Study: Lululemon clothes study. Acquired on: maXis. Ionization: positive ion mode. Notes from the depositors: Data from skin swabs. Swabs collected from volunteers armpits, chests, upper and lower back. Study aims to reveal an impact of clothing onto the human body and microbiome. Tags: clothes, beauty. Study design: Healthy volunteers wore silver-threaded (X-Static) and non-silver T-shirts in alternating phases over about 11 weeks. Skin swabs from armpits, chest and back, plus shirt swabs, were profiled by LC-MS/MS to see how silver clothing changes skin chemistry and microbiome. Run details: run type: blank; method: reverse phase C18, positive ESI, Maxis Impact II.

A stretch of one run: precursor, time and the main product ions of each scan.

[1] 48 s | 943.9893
(756.230, 23); (791.629, 9); (857.184, 14); (935.131, 8); (943.999, 100)

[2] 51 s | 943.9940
(255.114, 9); (393.119, 2); (574.720, 7); (734.222, 11); (793.135, 2); (793.258, 15); (805.171, 11); (836.925, 6); (848.644, 8); (943.992, 100)

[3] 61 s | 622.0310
(228.881, 53); (230.925, 63); (331.948, 74); (335.007, 76); (391.972, 58); (393.976, 95); (394.946, 63); (413.981, 55); (472.820, 74); (472.967, 55); (530.308, 100); (539.649, 82); (545.792, 58); (561.833, 74)

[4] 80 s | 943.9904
(490.714, 21); (559.762, 37); (704.611, 12); (778.710, 16); (779.655, 23); (782.644, 18); (790.676, 15); (905.606, 16); (925.182, 22); (941.432, 11); (943.992, 100)

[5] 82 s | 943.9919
(273.916, 5); (584.926, 5); (594.860, 14); (657.864, 23); (681.325, 5); (699.029, 12); (748.827, 5); (829.660, 20); (867.998, 12); (902.008, 11); (929.087, 12); (930.471, 12); (939.752, 11); (943.992, 100)

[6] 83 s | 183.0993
(97.967, 15); (113.966, 12); (123.046, 11); (124.953, 14); (126.967, 13); (141.959, 10); (145.935, 12); (159.969, 43); (165.050, 11); (165.091, 12); (166.987, 12); (177.981, 12); (178.024, 10); (183.099, 100)

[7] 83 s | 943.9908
(312.718, 5); (655.832, 14); (761.621, 19); (829.625, 14); (842.154, 23); (930.465, 7); (933.991, 14); (943.994, 100)

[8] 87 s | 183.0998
(84.959, 12); (97.957, 7); (106.943, 10); (114.970, 11); (125.960, 14); (141.958, 25); (143.995, 12); (159.971, 11); (160.977, 11); (161.976, 6); (177.979, 12); (183.102, 100)

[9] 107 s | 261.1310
(163.967, 18); (167.103, 17); (172.109, 29); (221.082, 17); (226.147, 17); (238.909, 8); (239.988, 29); (244.012, 20); (261.132, 100)

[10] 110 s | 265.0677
(166.052, 22); (193.076, 18); (196.995, 23); (207.055, 17); (218.934, 22); (223.132, 19); (228.917, 24); (229.022, 22); (231.058, 19); (247.054, 20); (247.083, 22); (248.013, 21); (254.869, 17); (265.069, 100)

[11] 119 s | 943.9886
(205.078, 11); (275.946, 7); (386.800, 11); (562.734, 9); (625.629, 10); (660.594, 11); (677.987, 11); (754.160, 16); (845.955, 16); (850.154, 7); (880.321, 13); (943.995, 100)

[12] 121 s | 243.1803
(95.087, 18); (102.077, 19); (102.093, 100); (103.098, 10); (104.095, 13); (123.094, 10); (123.114, 22); (128.103, 23); (143.103, 13); (154.945, 10); (184.172, 28); (190.162, 14); (232.932, 15); (239.926, 11)

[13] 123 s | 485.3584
(102.093, 50); (128.111, 29); (184.179, 25); (239.085, 13); (274.823, 25); (370.881, 18); (377.894, 18); (389.888, 12); (424.303, 15); (437.832, 14); (444.272, 22); (447.822, 22); (460.336, 22); (485.358, 100)

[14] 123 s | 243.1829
(101.064, 15); (102.090, 29); (103.094, 19); (123.081, 21); (123.114, 17); (137.167, 15); (164.991, 16); (181.109, 12); (183.060, 17); (203.073, 19); (212.923, 21); (233.936, 18); (241.140, 15); (243.184, 100)

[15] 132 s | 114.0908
(114.090, 100)

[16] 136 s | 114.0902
(113.056, 24); (113.970, 34); (114.090, 100)

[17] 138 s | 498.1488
(166.065, 51); (185.062, 48); (232.067, 66); (246.958, 64); (251.096, 49); (265.044, 48); (268.064, 49); (269.102, 48); (274.067, 51); (317.124, 54); (318.940, 54); (351.095, 59); (486.159, 61); (498.151, 100)

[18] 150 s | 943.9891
(527.322, 11); (649.794, 9); (665.734, 10); (688.660, 10); (735.638, 12); (742.742, 10); (798.727, 9); (846.599, 14); (889.837, 11); (892.090, 11); (928.948, 8); (932.740, 6); (933.750, 6); (943.996, 100)

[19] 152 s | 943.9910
(193.079, 18); (230.072, 26); (312.131, 16); (314.033, 20); (440.165, 23); (468.202, 20); (484.878, 32); (553.027, 18); (576.897, 25); (668.975, 28); (689.873, 23); (729.392, 31); (738.899, 18); (943.985, 100)

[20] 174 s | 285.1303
(113.062, 19); (149.016, 19); (195.104, 16); (221.994, 16); (225.148, 10); (242.884, 18); (243.101, 14); (245.018, 22); (251.163, 18); (254.106, 29); (261.029, 17); (263.031, 14); (283.128, 11); (285.129, 100)

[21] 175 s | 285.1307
(167.036, 22); (182.998, 17); (209.128, 17); (210.990, 28); (248.939, 12); (269.069, 25); (285.131, 100)

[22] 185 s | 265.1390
(121.061, 47); (155.071, 58); (173.061, 100); (183.113, 68); (203.061, 36); (204.079, 36); (209.047, 36); (219.087, 42); (222.057, 44); (231.115, 59); (231.161, 47); (235.092, 46); (245.214, 36); (247.114, 44)

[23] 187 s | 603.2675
(227.063, 44); (228.067, 26); (229.028, 21); (245.070, 67); (263.080, 61); (264.083, 22); (355.102, 23); (401.102, 21); (413.170, 23); (415.164, 100); (416.165, 47); (483.553, 24); (509.223, 21); (538.968, 25)

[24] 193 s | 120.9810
(84.959, 100); (97.033, 29); (102.972, 25); (105.073, 17); (116.973, 11); (120.980, 51)

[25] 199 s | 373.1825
(202.109, 6); (211.068, 7); (233.069, 7); (292.912, 6); (299.117, 7); (306.094, 8); (313.204, 8); (319.214, 6); (324.024, 7); (353.876, 7); (353.959, 7); (355.928, 7); (359.975, 11); (373.186, 100)

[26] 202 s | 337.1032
(183.060, 12); (194.921, 30); (205.084, 20); (225.082, 23); (236.080, 23); (244.865, 14); (247.170, 25); (263.092, 11); (272.895, 10); (277.205, 14); (300.900, 23); (302.886, 12); (335.199, 18); (337.104, 100)

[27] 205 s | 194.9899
(158.967, 24); (169.014, 21); (172.961, 44); (176.981, 29); (178.005, 16); (178.989, 20); (188.978, 18); (194.991, 100)

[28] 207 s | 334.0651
(137.044, 57); (167.069, 100); (168.074, 88); (177.111, 41); (181.047, 51); (231.088, 41); (245.926, 71); (271.886, 65); (272.132, 84); (274.044, 55); (304.049, 63); (332.072, 49); (332.206, 51); (334.068, 86)

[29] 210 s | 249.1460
(117.098, 21); (134.944, 18); (158.932, 18); (177.095, 21); (189.098, 17); (203.022, 18); (204.939, 15); (206.988, 22); (212.987, 17); (238.924, 26); (249.145, 100)

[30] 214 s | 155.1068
(85.027, 19); (93.070, 13); (95.086, 18); (102.065, 18); (105.030, 20); (109.104, 21); (113.098, 18); (114.053, 11); (120.978, 17); (127.113, 19); (131.972, 13); (137.088, 16); (155.103, 100)
